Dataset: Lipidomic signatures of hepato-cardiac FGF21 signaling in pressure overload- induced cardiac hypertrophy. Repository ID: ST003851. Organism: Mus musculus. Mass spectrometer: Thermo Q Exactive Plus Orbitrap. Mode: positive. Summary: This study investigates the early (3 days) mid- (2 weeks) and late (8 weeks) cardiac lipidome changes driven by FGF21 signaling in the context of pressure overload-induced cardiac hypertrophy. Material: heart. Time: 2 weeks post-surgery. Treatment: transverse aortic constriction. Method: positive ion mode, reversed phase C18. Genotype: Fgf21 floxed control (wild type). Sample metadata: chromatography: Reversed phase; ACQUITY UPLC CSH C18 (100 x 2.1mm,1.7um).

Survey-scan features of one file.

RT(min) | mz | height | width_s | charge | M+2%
8.55 | 1465.1660 | 7.1e5 | 11 | 1 | 46
8.55 | 790.7735 | 5.9e5 | 9 | 1 | -
8.55 | 195.6601 | 4.0e5 | 10 | - | -
8.55 | 1478.1481 | 3.6e5 | 13 | 1 | -
8.55 | 195.6844 | 3.5e5 | 10 | - | -
8.55 | 790.5360 | 3.2e5 | 31 | - | -
8.55 | 789.7655 | 3.1e5 | 14 | - | -
8.55 | 575.4197 | 2.9e5 | 11 | - | -
8.55 | 279.1583 | 2.2e5 | 141 | - | -
8.55 | 514.5342 | 1.5e5 | 25 | - | -
8.59 | 856.5614 | 1.7e5 | 11 | - | -
8.59 | 228.2317 | 1.7e5 | 31 | - | -
8.59 | 1492.1234 | 1.4e5 | 9 | - | -
8.59 | 180.1379 | 1.2e5 | 13 | - | -
8.59 | 152.0703 | 8.9e4 | 14 | - | -
8.62 | 756.5481 | 1.7e6 | 16 | 1 | -
8.62 | 837.5456 | 4.1e5 | 25 | - | -
8.62 | 772.5234 | 4.0e5 | 15 | - | -
8.62 | 225.1310 | 2.1e5 | 8 | - | -
8.65 | 792.6212 | 4.6e5 | 9 | 1 | -
8.65 | 194.1172 | 2.4e5 | 33 | - | -
8.65 | 199.0722 | 1.1e5 | 7 | - | -
8.67 | 840.5737 | 1.8e6 | 21 | - | -
8.67 | 605.5497 | 4.3e5 | 18 | - | -
8.67 | 164.1431 | 3.5e5 | 36 | - | -
8.67 | 759.6258 | 2.8e5 | 13 | - | -
8.67 | 186.0577 | 2.6e5 | 19 | - | -
8.67 | 199.0747 | 2.4e5 | 12 | - | -
8.67 | 419.3147 | 1.5e5 | 11 | - | -
8.67 | 186.9731 | 1.2e5 | 7 | - | -
8.70 | 224.1276 | 8.9e5 | 31 | - | -
8.70 | 169.1696 | 5.4e5 | 33 | - | -
8.70 | 719.5794 | 3.0e5 | 16 | - | -
8.70 | 186.9798 | 1.2e5 | 9 | - | -
8.70 | 199.2089 | 1.0e5 | 17 | - | -
8.72 | 171.1852 | 5.6e5 | 31 | - | -
8.72 | 813.6094 | 2.7e5 | 6 | - | -
8.72 | 753.5565 | 2.4e5 | 4 | - | -
8.72 | 199.1801 | 2.3e5 | 18 | - | -
8.72 | 334.3369 | 2.2e5 | 20 | - | -
8.72 | 484.3833 | 2.0e5 | 17 | - | -
8.72 | 239.1484 | 1.7e5 | 21 | - | -
8.72 | 388.2532 | 1.1e5 | 10 | - | -
8.73 | 730.5743 | 3.5e5 | 17 | - | -
8.73 | 186.8511 | 2.7e5 | 11 | - | -
8.73 | 759.8943 | 2.4e5 | 3 | - | -
8.73 | 606.5532 | 1.7e5 | 16 | - | -
8.73 | 199.1918 | 1.3e5 | 15 | - | -
8.75 | 841.5754 | 7.8e5 | 21 | 1 | -
8.75 | 759.6153 | 4.5e5 | 6 | - | -
8.75 | 798.5391 | 3.3e5 | 12 | - | -
8.75 | 424.4866 | 2.3e5 | 14 | - | -
8.75 | 791.5391 | 2.2e5 | 18 | - | -
8.75 | 1491.1809 | 1.9e5 | 11 | 1 | -
8.75 | 163.0749 | 1.9e5 | 33 | - | -
8.75 | 840.5545 | 1.8e5 | 19 | - | -
8.77 | 783.5684 | 1.9e6 | 20 | - | -
8.77 | 610.1831 | 4.8e5 | 9 | 1 | -
8.77 | 1434.0867 | 3.0e5 | 12 | 1 | 67
8.77 | 746.5697 | 2.5e5 | 7 | - | -
8.77 | 354.2842 | 2.3e5 | 29 | - | -
8.77 | 804.6210 | 2.1e5 | 5 | - | -
8.77 | 759.9988 | 1.6e5 | 9 | - | -
8.77 | 535.8749 | 1.3e5 | 6 | - | -
8.77 | 186.8491 | 1.2e5 | 14 | - | -
8.77 | 440.3572 | 1.2e5 | 12 | - | -
8.77 | 270.3148 | 8.1e4 | 12 | - | -
8.79 | 190.2696 | 8.5e5 | 9 | - | -
8.79 | 559.5073 | 2.0e5 | 8 | - | -
8.79 | 337.2728 | 1.7e5 | 13 | - | -
8.79 | 686.5708 | 1.7e5 | 12 | - | -
8.79 | 305.3023 | 1.2e5 | 17 | - | -
8.81 | 818.5694 | 2.0e5 | 8 | - | -
8.81 | 535.6251 | 1.6e5 | 9 | - | -
8.81 | 283.1745 | 1.4e5 | 17 | - | -
8.83 | 706.5749 | 1.4e6 | 13 | 1 | -
8.83 | 864.5748 | 6.7e5 | 18 | 1 | -
8.83 | 761.2698 | 4.6e5 | 15 | 1 | -
8.83 | 819.6401 | 4.3e5 | 20 | - | -
8.83 | 830.5660 | 3.3e5 | 18 | - | -
8.83 | 759.8854 | 3.2e5 | 6 | - | -
8.83 | 760.3460 | 2.4e5 | 6 | - | -
8.83 | 789.0409 | 2.2e5 | 11 | - | -
8.83 | 190.5206 | 1.5e5 | 8 | - | -
8.83 | 344.2271 | 1.3e5 | 24 | - | -
8.83 | 740.5232 | 1.3e5 | 12 | - | -
8.83 | 528.4099 | 1.2e5 | 17 | - | -
8.83 | 153.1383 | 8.4e4 | 20 | - | -
8.85 | 190.2702 | 1.4e6 | 9 | - | -
8.85 | 863.6350 | 7.1e5 | 12 | - | -
8.85 | 190.2676 | 5.9e5 | 13 | - | -
8.85 | 844.5801 | 3.6e5 | 16 | - | -
8.85 | 836.5430 | 3.4e5 | 16 | - | -
8.85 | 563.0560 | 2.6e5 | 8 | - | -
8.85 | 1169.3332 | 2.6e5 | 13 | 2 | -
8.85 | 150.1274 | 2.1e5 | 17 | - | -
8.85 | 761.1668 | 2.0e5 | 12 | - | -
8.85 | 478.2923 | 1.6e5 | 9 | - | -
8.85 | 190.0189 | 1.5e5 | 10 | - | -
8.87 | 780.5855 | 1.2e6 | 11 | 1 | -
